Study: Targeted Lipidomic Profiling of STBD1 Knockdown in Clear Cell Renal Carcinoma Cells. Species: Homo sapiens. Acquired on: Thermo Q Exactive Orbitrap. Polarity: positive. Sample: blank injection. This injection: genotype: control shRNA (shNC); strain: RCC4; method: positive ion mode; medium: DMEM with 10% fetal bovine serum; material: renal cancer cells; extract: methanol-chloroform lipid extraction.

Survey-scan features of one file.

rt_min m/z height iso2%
3.23 510.437 2.9e4 -
3.23 693.178 2.4e4 -
3.23 580.772 1.8e4 -
3.26 474.313 2.3e4 -
3.29 839.626 1.6e5 -
3.29 352.108 1.2e5 -
3.29 368.425 4.0e4 -
3.31 529.531 9.1e4 -
3.31 810.551 5.3e4 -
3.31 412.415 4.7e4 -
3.31 417.357 1.8e4 -
3.31 576.533 1.8e4 -
3.34 439.340 7.4e4 -
3.34 677.834 3.7e4 -
3.34 663.159 3.2e4 -
3.34 913.175 2.8e4 -
3.37 565.365 2.5e5 4
3.37 566.097 4.7e4 -
3.37 562.484 4.6e4 -
3.37 543.383 4.4e4 -
3.37 841.131 4.1e4 -
3.37 581.339 3.3e4 -
3.37 614.795 3.0e4 -
3.37 310.310 2.7e4 -
3.37 560.087 2.3e4 -
3.37 569.330 1.8e4 -
3.40 788.538 5.6e4 -
3.40 726.532 3.2e4 -
3.45 386.399 6.6e4 -
3.45 663.493 4.1e4 -
3.45 711.857 2.9e4 -
3.45 599.785 2.6e4 -
3.48 328.321 1.1e5 -
3.48 298.311 5.1e4 -
3.48 766.525 4.9e4 -
3.48 340.394 4.3e4 -
3.48 890.660 3.0e4 -
3.48 501.325 2.1e4 -
3.48 761.224 2.0e4 -
3.51 457.287 1.9e5 6
3.51 558.408 1.3e5 -
3.51 544.392 6.0e4 -
3.51 502.345 2.3e4 -
3.51 963.708 2.3e4 -
3.51 495.243 2.1e4 -
3.54 423.468 1.5e5 4
3.54 479.269 7.8e4 -
3.54 454.233 4.4e4 -
3.54 697.182 3.0e4 -
3.54 322.347 2.6e4 -
3.57 338.093 5.3e4 -
3.57 648.483 3.1e4 -
3.57 579.769 2.7e4 -
3.57 760.890 2.2e4 -
3.59 868.648 1.6e5 -
3.59 631.612 3.5e4 -
3.59 722.499 3.1e4 -
3.59 633.808 2.7e4 -
3.59 697.850 2.1e4 -
3.62 585.110 8.2e4 -
3.62 744.512 3.7e4 -
3.62 455.335 2.6e4 -
3.62 409.293 1.8e4 -
3.65 316.309 2.4e5 -
3.65 941.695 2.3e4 -
3.65 745.880 2.2e4 -
3.68 284.295 4.2e4 -
3.68 682.506 3.9e4 -
3.68 588.534 3.0e4 -
3.68 579.435 2.7e4 -
3.68 628.196 2.6e4 35
3.68 339.288 2.6e4 -
3.68 552.404 2.1e4 -
3.71 700.485 3.0e4 -
3.71 731.539 2.5e4 -
3.71 411.309 2.4e4 -
3.71 612.506 1.9e4 -
3.73 667.831 2.6e4 -
3.73 294.770 2.4e4 -
3.73 619.133 2.0e4 -
3.76 607.576 2.6e4 -
3.76 919.682 2.5e4 -
3.79 716.528 2.3e4 -
3.79 731.204 2.1e4 -
3.82 585.594 7.4e4 -
3.82 568.479 1.9e4 -
3.85 321.327 1.9e4 -
3.85 529.372 1.9e4 -
3.88 602.464 8.2e4 -
3.88 427.340 4.5e4 -
3.88 312.326 2.2e4 -
3.88 971.218 2.0e4 -
3.88 678.473 1.8e4 -
3.88 546.438 1.8e4 -
3.90 673.387 5.5e4 -
3.90 653.156 2.3e4 -
3.90 295.957 2.2e4 -
3.90 816.576 1.9e4 -
3.90 339.155 1.8e4 -
3.93 651.405 1.1e5 9
3.93 383.352 7.7e4 -
3.93 266.173 3.0e4 -
3.93 365.342 3.0e4 -
3.93 502.317 2.6e4 -
3.93 725.522 2.6e4 -
3.93 524.453 2.2e4 -
3.93 598.782 2.2e4 -
3.96 897.669 1.4e5 -
3.96 423.345 1.4e5 -
3.96 310.311 9.0e4 -
3.96 604.457 8.8e4 -
3.96 559.362 4.1e4 -
3.96 703.509 3.2e4 -
3.96 701.854 2.7e4 -
3.96 428.385 2.6e4 -
3.96 473.265 2.3e4 -
3.96 949.204 2.2e4 -
3.96 970.716 2.0e4 -
3.96 566.441 1.9e4 -
3.96 630.465 1.8e4 -
3.99 529.345 2.6e4 -
4.02 681.495 3.4e4 -
4.02 491.444 2.2e4 -
4.04 750.552 2.1e4 -
4.04 414.431 2.0e4 -
4.07 659.483 3.5e4 -
4.07 426.467 3.1e4 -
4.07 393.370 2.5e4 -
4.07 638.814 2.5e4 -
4.07 288.269 2.2e4 -
4.07 948.701 2.2e4 -
4.10 436.340 6.1e4 -
4.10 256.227 4.8e4 -
4.10 769.647 3.0e4 -
4.10 481.331 2.8e4 -
4.10 611.609 2.6e4 -
4.10 450.416 2.2e4 -
4.10 677.420 2.0e4 -
4.10 488.301 1.8e4 -
4.13 747.592 2.4e5 12
4.13 769.575 1.0e5 -
4.13 746.596 6.2e4 -
4.13 637.470 4.1e4 -
4.13 721.200 2.1e4 -
4.13 763.566 1.8e4 -
4.15 381.298 1.7e5 -
4.15 443.268 6.2e4 -
4.15 687.177 3.2e4 -
4.15 768.578 3.0e4 -
4.15 548.203 2.8e4 -
4.15 511.256 2.8e4 -
4.15 742.637 2.5e4 -
4.15 721.869 2.0e4 -
4.15 785.547 1.8e4 -
4.18 786.480 3.2e5 20
4.18 800.495 2.3e5 22
4.18 744.435 1.7e5 19
4.18 772.464 1.2e5 21
4.18 758.451 8.1e4 28
4.18 735.876 2.2e4 -
4.18 681.651 2.1e4 -
4.18 397.272 1.8e4 -
4.21 500.468 2.8e5 6
4.21 699.375 2.4e5 17
4.21 730.417 6.2e4 -
4.21 431.228 6.0e4 -
4.21 593.443 4.7e4 -
4.24 565.302 1.8e5 13
4.24 757.428 1.2e5 -
4.24 743.412 1.1e5 -
4.24 441.478 8.6e4 -
4.24 615.456 4.6e4 -
4.24 522.449 4.0e4 -
4.24 336.326 2.3e4 -
4.24 1000.237 2.3e4 -
4.26 721.356 3.3e5 17
4.26 926.689 1.2e5 -
4.26 623.804 1.1e5 -
4.26 737.331 8.6e4 27
4.26 672.502 4.1e4 -
4.26 507.486 3.9e4 -
4.26 736.544 1.9e4 -
4.29 529.531 7.3e4 -
4.29 367.336 6.1e4 -
4.29 673.171 3.7e4 -
4.29 624.807 3.0e4 -
4.31 454.293 8.7e4 -
4.31 721.535 2.5e4 -
4.31 618.129 2.4e4 -
4.34 429.240 3.9e5 6
4.34 803.544 1.2e5 19
4.34 571.430 4.7e4 -
4.34 450.358 3.1e4 -
4.34 492.405 2.9e4 -
4.34 770.233 2.4e4 -
4.34 706.525 2.4e4 -
4.34 478.389 1.9e4 -
4.37 279.159 9.7e4 -
4.40 643.152 1.1e5 -
4.40 312.326 1.0e5 -
